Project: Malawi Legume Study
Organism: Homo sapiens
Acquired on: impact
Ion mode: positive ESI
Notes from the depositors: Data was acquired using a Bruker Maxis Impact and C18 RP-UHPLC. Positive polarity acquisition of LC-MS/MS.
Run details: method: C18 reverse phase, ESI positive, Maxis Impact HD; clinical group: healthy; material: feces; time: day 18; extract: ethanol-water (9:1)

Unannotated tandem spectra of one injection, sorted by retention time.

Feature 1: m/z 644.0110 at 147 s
170.083 (7), 211.154 (7), 223.062 (7), 252.078 (7), 284.098 (7), 306.058 (7), 371.969 (7), 373.964 (7), 526.293 (8), 557.131 (7), 582.916 (8), 602.029 (14), 640.998 (16), 644.009 (100)

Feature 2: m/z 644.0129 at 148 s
270.977 (7), 274.198 (8), 289.886 (6), 330.192 (7), 359.680 (11), 420.922 (8), 444.038 (7), 467.178 (7), 542.014 (7), 547.002 (8), 602.023 (20), 641.008 (11), 641.499 (10), 644.020 (100)

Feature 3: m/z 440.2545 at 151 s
147.044 (66), 182.003 (7), 206.116 (24), 207.116 (8), 214.089 (7), 220.134 (7), 223.138 (7), 268.917 (7), 277.190 (11), 285.967 (7), 293.908 (7), 294.219 (29), 297.172 (7), 440.248 (100)

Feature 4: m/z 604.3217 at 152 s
165.053 (9), 205.130 (9), 206.118 (57), 207.130 (11), 216.119 (12), 261.054 (8), 277.193 (25), 366.229 (11), 472.381 (8), 520.274 (19), 521.299 (8), 550.286 (25), 586.325 (9), 604.323 (100)

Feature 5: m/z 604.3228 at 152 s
150.090 (11), 162.090 (9), 180.103 (12), 198.122 (8), 206.119 (47), 216.126 (7), 275.177 (11), 276.177 (9), 384.228 (10), 385.231 (8), 520.279 (19), 550.291 (12), 551.285 (13), 604.326 (100)

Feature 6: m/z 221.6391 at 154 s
96.962 (4), 107.049 (100), 108.051 (10), 121.063 (9), 206.118 (66)

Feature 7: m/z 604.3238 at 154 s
169.135 (18), 197.128 (51), 198.115 (21), 206.119 (30), 207.117 (13), 213.125 (33), 214.127 (13), 275.178 (16), 296.202 (18), 520.277 (20), 550.299 (21), 551.293 (20), 586.315 (14), 604.320 (100)

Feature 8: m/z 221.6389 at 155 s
107.049 (100), 108.052 (6), 206.119 (48)

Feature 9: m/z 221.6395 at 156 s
107.049 (100), 108.053 (5), 121.063 (7), 206.117 (37), 207.122 (10)

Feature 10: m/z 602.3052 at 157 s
147.044 (41), 150.088 (13), 180.103 (13), 198.112 (10), 206.117 (65), 213.123 (10), 216.125 (19), 234.136 (13), 277.188 (14), 296.198 (12), 420.243 (12), 518.261 (13), 584.300 (16), 602.307 (100)

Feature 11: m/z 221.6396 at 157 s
84.964 (7), 107.049 (100), 108.049 (20), 135.041 (8), 151.009 (6), 151.038 (6), 151.067 (8), 166.124 (7), 169.105 (6), 184.032 (7), 188.172 (6), 193.988 (6), 206.119 (71), 207.112 (8)

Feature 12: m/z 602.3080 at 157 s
147.044 (23), 206.120 (15), 213.132 (8), 244.134 (8), 275.174 (8), 384.227 (10), 420.260 (8), 456.268 (8), 483.441 (8), 548.270 (13), 549.286 (8), 566.286 (8), 584.290 (10), 602.308 (100)

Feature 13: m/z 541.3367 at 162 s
205.134 (12), 206.119 (16), 212.935 (11), 277.190 (13), 313.952 (16), 393.288 (10), 425.238 (9), 456.008 (13), 481.271 (11), 481.728 (11), 485.008 (9), 523.985 (9), 539.269 (16), 541.330 (100)

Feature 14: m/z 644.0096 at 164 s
232.017 (7), 282.092 (8), 285.084 (8), 377.161 (8), 407.149 (7), 441.262 (7), 488.940 (7), 522.110 (7), 562.038 (8), 618.302 (8), 622.045 (14), 641.013 (8), 642.266 (7), 644.004 (100)

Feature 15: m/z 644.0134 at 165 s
140.069 (11), 231.897 (8), 249.064 (13), 306.098 (7), 339.009 (8), 479.727 (10), 480.937 (7), 493.197 (8), 527.919 (11), 593.003 (10), 598.993 (10), 602.007 (11), 637.983 (11), 644.015 (100)

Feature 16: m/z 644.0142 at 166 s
218.115 (9), 227.994 (9), 382.035 (9), 409.418 (8), 440.197 (12), 446.007 (8), 496.085 (9), 499.808 (10), 586.305 (8), 602.041 (10), 623.303 (14), 641.003 (32), 641.815 (8), 644.014 (100)

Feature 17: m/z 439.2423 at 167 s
119.049 (6), 147.045 (100), 148.047 (4), 201.055 (7), 203.122 (5), 204.102 (59), 205.105 (5), 221.130 (16), 275.178 (9), 292.200 (70), 298.111 (5), 323.091 (12), 421.185 (5), 439.242 (32)

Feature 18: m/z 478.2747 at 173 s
86.094 (14), 116.070 (63), 120.079 (46), 143.120 (10), 187.145 (80), 215.137 (39), 216.141 (14), 263.138 (100), 264.158 (15), 309.059 (11), 350.113 (11), 362.210 (47), 363.209 (11), 478.274 (13)

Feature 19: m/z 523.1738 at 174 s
137.058 (19), 145.028 (20), 177.055 (58), 178.055 (10), 249.157 (8), 250.146 (19), 251.149 (9), 265.160 (10), 267.172 (30), 286.080 (9), 345.114 (14), 443.219 (16), 457.555 (9), 523.180 (100)

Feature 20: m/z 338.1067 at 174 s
117.998 (23), 127.096 (32), 164.071 (100), 175.030 (31), 178.898 (26), 181.052 (39), 182.080 (58), 194.124 (28), 277.892 (24), 301.064 (44), 307.073 (28), 310.077 (34), 331.219 (41), 332.228 (28)

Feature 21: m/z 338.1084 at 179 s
80.052 (63), 142.068 (72), 161.084 (60), 193.043 (95), 195.035 (70), 205.156 (65), 206.924 (67), 208.071 (98), 212.159 (100), 213.127 (60), 256.075 (65), 265.178 (77), 273.126 (58), 309.111 (74)

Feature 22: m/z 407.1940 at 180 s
124.993 (10), 150.064 (8), 160.070 (10), 166.080 (10), 167.068 (16), 224.001 (8), 237.132 (11), 274.868 (9), 277.157 (11), 304.130 (9), 339.221 (28), 398.111 (10), 405.176 (8), 407.198 (100)

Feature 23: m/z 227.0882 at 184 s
79.053 (15), 105.032 (11), 105.143 (15), 107.047 (18), 116.004 (14), 137.061 (17), 149.060 (11), 160.992 (9), 162.986 (9), 178.999 (11), 195.887 (16), 197.011 (17), 218.116 (11), 227.088 (100)

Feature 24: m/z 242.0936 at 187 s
119.048 (8), 137.059 (53), 160.991 (11), 183.153 (13), 197.016 (14), 205.031 (9), 208.075 (7), 214.065 (10), 215.021 (12), 215.131 (8), 227.064 (7), 229.070 (20), 237.140 (8), 242.095 (100)

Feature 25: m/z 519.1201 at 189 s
130.067 (8), 157.100 (10), 178.003 (7), 181.042 (8), 181.063 (7), 270.993 (9), 271.058 (100), 272.070 (25), 354.108 (8), 362.037 (9), 399.111 (7), 425.788 (8), 478.276 (8), 481.080 (7)

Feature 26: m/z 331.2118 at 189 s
95.082 (8), 127.145 (8), 149.056 (8), 151.035 (18), 162.056 (9), 237.997 (9), 271.067 (9), 290.055 (8), 303.122 (13), 308.083 (10), 313.912 (9), 314.154 (9), 329.195 (13), 331.213 (100)

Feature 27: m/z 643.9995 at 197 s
136.075 (46), 181.046 (31), 195.101 (31), 209.086 (31), 303.172 (29), 324.198 (35), 331.057 (45), 336.095 (31), 436.038 (30), 511.901 (38), 581.624 (31), 600.874 (30), 602.376 (34), 641.002 (100)

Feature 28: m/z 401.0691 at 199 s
199.076 (20), 227.060 (10), 255.065 (72), 265.021 (10), 274.038 (100), 278.130 (10), 283.041 (48), 311.024 (12), 312.033 (14), 329.030 (54), 335.995 (12), 376.002 (10), 399.295 (10), 401.066 (12)

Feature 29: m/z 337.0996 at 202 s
219.062 (7), 220.014 (7), 238.115 (8), 255.059 (8), 261.967 (10), 277.047 (7), 280.115 (7), 280.731 (8), 287.133 (7), 292.070 (9), 295.147 (8), 328.017 (9), 334.222 (8), 337.104 (100)

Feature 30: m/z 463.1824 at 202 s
75.882 (10), 87.053 (10), 145.091 (11), 150.014 (9), 150.069 (12), 258.978 (9), 333.067 (11), 412.010 (10), 422.178 (10), 427.989 (10), 433.739 (14), 447.261 (17), 449.982 (12), 463.181 (100)

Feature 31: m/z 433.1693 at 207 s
115.071 (8), 125.041 (8), 132.009 (8), 137.059 (9), 143.124 (8), 197.011 (8), 206.036 (9), 231.089 (9), 272.310 (11), 371.184 (9), 379.940 (13), 406.894 (9), 429.755 (9), 433.171 (100)

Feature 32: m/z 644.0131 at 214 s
149.950 (9), 187.107 (21), 193.077 (19), 213.165 (9), 284.163 (9), 382.432 (10), 389.433 (9), 445.655 (9), 477.991 (10), 542.500 (10), 602.042 (12), 641.313 (9), 642.368 (12), 644.011 (100)

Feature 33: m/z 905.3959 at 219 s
183.125 (6), 429.200 (7), 452.241 (9), 460.506 (7), 502.901 (7), 519.025 (6), 525.139 (7), 611.227 (9), 679.256 (7), 723.522 (8), 754.936 (7), 764.732 (9), 810.217 (8), 905.394 (100)

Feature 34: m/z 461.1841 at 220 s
126.055 (11), 139.014 (10), 187.062 (10), 207.110 (9), 234.057 (11), 263.083 (13), 290.835 (14), 311.096 (11), 334.062 (10), 370.652 (10), 394.856 (10), 449.665 (11), 457.561 (10), 461.191 (100)

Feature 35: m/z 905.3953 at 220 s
147.041 (15), 175.041 (10), 359.162 (10), 430.184 (9), 475.743 (9), 520.343 (10), 522.259 (10), 526.807 (11), 768.374 (10), 790.609 (10), 808.483 (10), 821.279 (9), 903.380 (10), 905.394 (100)

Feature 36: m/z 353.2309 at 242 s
77.037 (8), 86.095 (8), 122.004 (9), 133.097 (11), 159.121 (10), 213.163 (11), 225.046 (9), 270.932 (9), 297.034 (9), 303.190 (14), 317.009 (17), 320.166 (11), 347.127 (14), 353.230 (100)

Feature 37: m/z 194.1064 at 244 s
81.070 (80), 83.089 (100), 99.973 (91), 107.087 (80), 120.023 (94), 135.044 (66), 142.979 (57), 146.083 (74), 169.013 (57), 169.968 (74), 173.051 (71), 185.100 (46), 189.043 (51)

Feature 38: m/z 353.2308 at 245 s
114.069 (7), 130.104 (6), 140.037 (7), 185.025 (6), 244.031 (6), 254.983 (9), 273.029 (6), 288.875 (5), 296.187 (6), 323.657 (6), 332.665 (5), 337.872 (7), 351.219 (6), 353.233 (100)

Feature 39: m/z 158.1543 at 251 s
102.090 (13), 106.989 (6), 134.943 (4), 142.084 (3), 158.152 (100)

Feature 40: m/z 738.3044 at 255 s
85.028 (24), 109.027 (20), 139.149 (20), 145.048 (20), 169.049 (30), 219.016 (21), 261.034 (26), 423.081 (15), 479.227 (32), 479.720 (16), 488.237 (26), 497.082 (21), 557.111 (22), 738.302 (100)

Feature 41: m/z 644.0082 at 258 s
141.077 (10), 185.108 (9), 237.106 (9), 265.035 (10), 325.118 (9), 341.231 (10), 351.018 (9), 412.285 (9), 420.231 (8), 474.567 (10), 602.023 (10), 627.499 (9), 641.006 (26), 644.005 (100)

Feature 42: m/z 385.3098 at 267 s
83.087 (12), 119.085 (12), 145.098 (11), 157.103 (10), 161.046 (9), 161.135 (13), 176.155 (10), 227.179 (12), 239.144 (10), 253.196 (19), 254.985 (10), 349.289 (16), 367.293 (17), 385.313 (100)

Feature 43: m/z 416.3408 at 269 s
121.101 (70), 131.046 (100), 175.120 (64), 201.157 (66), 225.112 (60), 273.226 (62), 293.236 (60), 315.659 (82), 398.339 (80), 400.254 (76), 401.392 (66), 414.147 (64), 414.262 (76), 414.338 (100)

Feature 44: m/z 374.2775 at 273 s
159.116 (6), 185.133 (5), 199.149 (7), 213.165 (5), 239.180 (11), 245.154 (8), 254.202 (5), 337.254 (7), 355.264 (100), 356.266 (31), 374.277 (12)

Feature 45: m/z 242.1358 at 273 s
152.918 (12), 170.077 (19), 191.091 (12), 194.101 (12), 196.110 (13), 206.116 (11), 213.167 (11), 219.111 (11), 224.127 (100), 224.158 (12), 226.995 (12), 233.131 (74), 236.932 (11), 242.136 (44)

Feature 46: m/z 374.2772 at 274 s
159.118 (6), 199.146 (5), 213.164 (7), 239.178 (11), 245.152 (5), 337.254 (6), 355.263 (100), 356.267 (26), 357.270 (6), 374.280 (11)

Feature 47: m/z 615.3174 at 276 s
139.115 (12), 180.101 (18), 188.073 (15), 188.977 (13), 202.085 (49), 224.054 (12), 226.914 (13), 282.166 (13), 287.157 (17), 313.155 (100), 323.165 (24), 325.155 (29), 347.126 (12), 557.275 (14)

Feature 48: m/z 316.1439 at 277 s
106.066 (7), 115.056 (7), 124.075 (10), 149.059 (35), 150.039 (8), 150.063 (7), 180.101 (100), 181.100 (15), 214.075 (8), 222.049 (11), 237.113 (7), 240.058 (19), 264.165 (11), 303.172 (55)

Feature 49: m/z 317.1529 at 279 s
117.993 (9), 124.076 (20), 125.079 (9), 149.062 (13), 180.104 (100), 181.101 (10), 196.066 (11), 218.050 (12), 222.044 (19), 235.085 (10), 239.149 (10), 242.061 (15), 258.068 (11), 303.171 (32)

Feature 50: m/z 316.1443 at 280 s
124.076 (13), 135.104 (8), 140.111 (6), 149.059 (23), 180.102 (100), 181.104 (13), 196.064 (13), 222.041 (11), 224.062 (10), 240.058 (23), 241.055 (6), 303.172 (45), 304.174 (9), 316.148 (10)

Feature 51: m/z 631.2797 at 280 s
254.069 (9), 303.166 (14), 329.121 (15), 337.117 (9), 347.133 (40), 348.127 (13), 365.140 (41), 366.141 (15), 369.156 (9), 401.146 (21), 452.181 (9), 508.208 (22), 509.202 (9), 631.279 (100)

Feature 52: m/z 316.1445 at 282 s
99.989 (9), 124.077 (24), 149.062 (35), 150.058 (11), 169.047 (9), 179.100 (9), 180.101 (100), 181.104 (16), 240.051 (55), 241.149 (9), 258.070 (15), 265.151 (11), 303.172 (25), 316.140 (21)

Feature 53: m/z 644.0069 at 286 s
117.999 (15), 118.091 (10), 237.225 (9), 282.915 (13), 288.861 (9), 363.167 (9), 389.118 (9), 438.137 (10), 543.311 (9), 552.645 (10), 602.011 (14), 615.696 (9), 621.997 (12), 644.006 (100)

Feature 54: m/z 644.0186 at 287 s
135.115 (7), 160.068 (8), 194.970 (9), 206.929 (7), 363.028 (8), 364.991 (9), 463.011 (8), 473.165 (8), 560.973 (8), 574.432 (10), 601.162 (8), 619.068 (9), 641.003 (13), 644.016 (100)

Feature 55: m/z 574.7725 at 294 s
127.039 (14), 170.996 (10), 219.015 (12), 279.040 (20), 335.031 (11), 481.086 (30), 482.088 (10), 554.266 (12), 563.188 (13), 563.261 (100), 563.765 (62), 564.182 (8), 564.266 (12), 564.787 (9)

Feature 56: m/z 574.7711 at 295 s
127.038 (19), 219.018 (9), 261.027 (9), 279.040 (25), 425.099 (7), 481.088 (30), 491.244 (7), 554.263 (14), 563.264 (100), 563.760 (40), 564.269 (18), 564.771 (6), 565.271 (8), 574.776 (8)

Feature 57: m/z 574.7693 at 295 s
127.039 (13), 185.010 (8), 219.018 (8), 261.028 (8), 279.041 (29), 297.052 (6), 425.100 (11), 481.087 (34), 554.260 (8), 563.264 (100), 563.766 (54), 564.264 (23), 564.758 (6), 574.769 (7)

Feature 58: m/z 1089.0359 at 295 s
129.054 (12), 145.048 (29), 201.172 (10), 331.103 (44), 427.124 (17), 445.131 (44), 446.132 (12), 507.134 (100), 508.143 (12), 509.155 (10), 944.990 (10), 963.473 (13), 1016.513 (11), 1089.040 (20)

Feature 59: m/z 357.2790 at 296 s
86.060 (9), 147.116 (20), 149.135 (9), 161.132 (11), 195.082 (12), 201.164 (14), 202.168 (15), 207.145 (14), 222.157 (9), 229.157 (9), 256.230 (14), 307.992 (9), 328.994 (10), 357.283 (100)

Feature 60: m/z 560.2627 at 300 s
85.028 (19), 107.083 (9), 127.040 (12), 145.048 (12), 185.015 (11), 189.007 (10), 249.029 (17), 305.016 (14), 451.077 (15), 539.243 (15), 548.260 (100), 548.763 (82), 549.254 (34), 549.758 (15)

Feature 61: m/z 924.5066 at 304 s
127.039 (29), 141.018 (24), 145.049 (54), 163.061 (14), 203.182 (13), 405.351 (29), 423.363 (100), 424.362 (37), 549.393 (12), 567.406 (75), 568.407 (25), 599.396 (19), 743.425 (13), 924.505 (20)

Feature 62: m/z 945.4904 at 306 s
127.042 (10), 248.115 (9), 297.122 (12), 333.180 (12), 360.899 (9), 361.070 (34), 477.320 (10), 685.327 (9), 790.894 (12), 873.004 (10), 875.462 (13), 885.001 (11), 917.330 (10), 945.493 (100)

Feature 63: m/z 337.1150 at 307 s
137.062 (57), 165.858 (66), 246.916 (64), 252.054 (100), 255.061 (52), 257.103 (52), 266.078 (59), 278.248 (55), 294.917 (70), 303.081 (70), 313.002 (100), 314.221 (64), 316.075 (52), 321.228 (93)

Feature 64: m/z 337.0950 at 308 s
99.988 (64), 130.065 (73), 151.061 (67), 163.135 (64), 224.027 (79), 236.924 (61), 237.180 (88), 289.144 (58), 293.893 (73), 295.965 (58), 303.163 (67), 313.209 (58), 330.155 (100), 335.217 (58)

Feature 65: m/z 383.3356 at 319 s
100.114 (12), 121.110 (12), 147.117 (21), 201.161 (19), 227.174 (10), 255.216 (11), 307.129 (10), 313.156 (11), 359.171 (10), 365.328 (12), 366.318 (17), 372.014 (14), 381.243 (10), 383.332 (100)

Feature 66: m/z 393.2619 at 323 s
79.053 (7), 149.027 (7), 234.028 (10), 237.022 (8), 285.110 (8), 288.868 (8), 315.936 (9), 330.184 (8), 356.016 (8), 359.021 (8), 369.008 (8), 370.012 (8), 391.250 (26), 393.262 (100)

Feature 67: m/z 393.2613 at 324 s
165.080 (5), 210.967 (6), 229.917 (6), 292.131 (4), 296.943 (5), 309.983 (4), 332.194 (6), 339.165 (5), 348.127 (4), 353.167 (11), 358.212 (5), 387.220 (5), 391.250 (24), 393.264 (100)

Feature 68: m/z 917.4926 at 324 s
251.085 (5), 256.092 (7), 264.271 (5), 266.204 (7), 336.995 (6), 443.091 (8), 461.133 (9), 549.047 (5), 578.589 (5), 644.041 (6), 725.619 (6), 908.962 (6), 914.927 (6), 917.489 (100)

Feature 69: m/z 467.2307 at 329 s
104.106 (13), 147.114 (13), 169.048 (16), 178.097 (10), 178.167 (10), 184.072 (16), 209.191 (9), 261.029 (10), 267.026 (12), 299.118 (9), 400.707 (11), 437.213 (11), 447.779 (9), 467.230 (100)

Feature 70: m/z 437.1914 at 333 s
225.220 (4), 268.265 (7), 299.261 (100), 300.258 (4), 320.278 (4), 357.662 (5), 379.234 (4), 390.971 (4), 422.259 (13), 435.187 (4), 437.196 (22)

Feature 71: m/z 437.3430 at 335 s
216.061 (6), 268.262 (11), 299.257 (100), 300.262 (9), 379.222 (5), 422.258 (12), 437.343 (4)

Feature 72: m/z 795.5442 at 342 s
166.097 (6), 268.260 (5), 292.796 (5), 321.124 (5), 322.274 (8), 441.001 (6), 466.159 (7), 475.086 (5), 536.542 (7), 538.519 (21), 539.519 (5), 561.050 (5), 757.475 (5), 795.550 (100)

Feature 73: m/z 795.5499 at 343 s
120.082 (9), 154.941 (8), 215.150 (9), 253.188 (7), 276.202 (7), 323.262 (8), 337.207 (8), 480.554 (7), 511.261 (7), 538.501 (14), 565.038 (11), 597.271 (8), 675.289 (7), 795.542 (100)

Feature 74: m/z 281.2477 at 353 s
95.085 (45), 121.103 (89), 125.000 (54), 125.096 (42), 133.101 (46), 150.044 (46), 153.127 (66), 158.041 (54), 172.954 (55), 184.077 (94), 245.225 (62), 263.238 (100), 265.242 (44), 281.251 (91)

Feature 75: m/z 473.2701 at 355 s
120.966 (18), 123.118 (10), 146.000 (14), 195.000 (11), 308.950 (15), 313.273 (34), 353.265 (10), 411.180 (10), 415.222 (14), 433.231 (100), 434.235 (25), 442.272 (13), 467.210 (11), 470.328 (10)

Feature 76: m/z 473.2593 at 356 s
118.918 (25), 120.962 (14), 171.961 (14), 197.156 (13), 313.273 (31), 353.260 (17), 407.231 (16), 410.246 (16), 415.216 (14), 433.237 (100), 434.239 (35), 470.338 (23), 471.347 (16), 473.261 (24)

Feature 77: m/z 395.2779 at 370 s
130.087 (5), 135.123 (7), 139.029 (7), 162.918 (5), 167.046 (8), 189.163 (5), 225.997 (7), 228.985 (10), 286.129 (8), 303.174 (7), 324.127 (5), 331.215 (7), 337.203 (7), 395.281 (100)

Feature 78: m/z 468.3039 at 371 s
155.011 (26), 183.029 (10), 183.071 (9), 229.049 (11), 296.293 (16), 297.295 (13), 299.259 (19), 315.239 (9), 327.290 (100), 328.296 (28), 329.284 (12), 422.196 (10), 450.299 (21), 468.305 (67)

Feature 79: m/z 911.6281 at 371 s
104.104 (22), 105.102 (8), 171.118 (8), 231.119 (8), 244.041 (11), 246.836 (8), 316.887 (9), 426.203 (10), 461.349 (9), 497.363 (10), 504.843 (9), 880.949 (9), 909.473 (10), 911.636 (100)

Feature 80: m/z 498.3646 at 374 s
86.095 (7), 104.106 (30), 125.000 (10), 184.074 (99), 185.077 (4), 313.272 (5), 478.331 (5), 496.341 (100)

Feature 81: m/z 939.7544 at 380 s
321.209 (8), 339.220 (35), 340.225 (8), 345.237 (6), 357.231 (41), 358.234 (8), 375.243 (19), 376.246 (4), 639.488 (100), 640.490 (36), 641.496 (6)

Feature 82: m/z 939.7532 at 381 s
321.210 (6), 339.220 (38), 340.223 (6), 357.233 (33), 358.238 (9), 375.241 (17), 376.248 (4), 639.488 (100), 640.494 (46), 641.493 (7)

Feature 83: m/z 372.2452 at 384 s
84.089 (23), 122.030 (20), 131.005 (31), 133.095 (18), 196.112 (26), 251.839 (23), 260.131 (18), 261.218 (27), 300.674 (24), 328.997 (21), 335.193 (36), 360.703 (18), 369.174 (19), 372.244 (100)

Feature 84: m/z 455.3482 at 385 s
225.164 (12), 250.944 (12), 282.279 (19), 294.991 (11), 301.291 (10), 313.276 (100), 314.273 (21), 317.305 (10), 380.091 (15), 423.075 (11), 426.809 (10), 436.280 (19), 437.326 (10), 453.344 (13)

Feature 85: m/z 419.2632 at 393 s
106.964 (12), 159.115 (22), 199.148 (12), 227.183 (23), 355.263 (100), 356.267 (40), 385.268 (12), 393.217 (16), 394.225 (14), 408.303 (16), 410.259 (19), 410.761 (14), 411.224 (53), 419.264 (77)

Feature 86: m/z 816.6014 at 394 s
184.073 (100), 185.075 (18), 261.192 (22), 355.263 (68), 356.268 (31), 373.273 (21), 413.268 (69), 431.270 (39), 553.560 (17), 709.523 (21), 781.549 (22), 801.568 (19), 813.693 (32), 814.692 (21)

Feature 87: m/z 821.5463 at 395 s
184.072 (12), 228.188 (7), 253.134 (7), 314.157 (10), 370.988 (7), 413.268 (18), 431.279 (19), 459.254 (9), 703.220 (8), 715.462 (7), 731.206 (9), 733.720 (7), 819.033 (7), 821.552 (100)

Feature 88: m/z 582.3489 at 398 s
136.934 (8), 191.085 (8), 355.245 (15), 465.255 (9), 541.317 (11), 559.167 (14), 559.271 (9), 559.334 (100), 560.335 (68), 561.333 (14), 563.303 (9), 568.195 (8), 577.341 (54), 578.341 (27)

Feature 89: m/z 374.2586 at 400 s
81.071 (5), 95.083 (5), 131.001 (8), 149.012 (11), 167.021 (7), 197.120 (5), 206.124 (5), 243.143 (11), 263.239 (5), 319.196 (6), 337.206 (30), 337.275 (4), 338.209 (6), 374.258 (100)

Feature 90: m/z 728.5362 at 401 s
243.143 (9), 337.206 (8), 374.259 (51), 374.760 (24), 375.262 (8), 377.267 (100), 378.271 (15), 551.396 (19), 551.900 (12), 552.398 (4)

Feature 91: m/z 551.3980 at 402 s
121.103 (7), 131.000 (6), 133.085 (11), 149.014 (11), 167.031 (7), 206.127 (10), 243.145 (15), 337.204 (24), 338.205 (6), 371.225 (14), 374.261 (100), 374.722 (7), 374.763 (59), 375.258 (18)
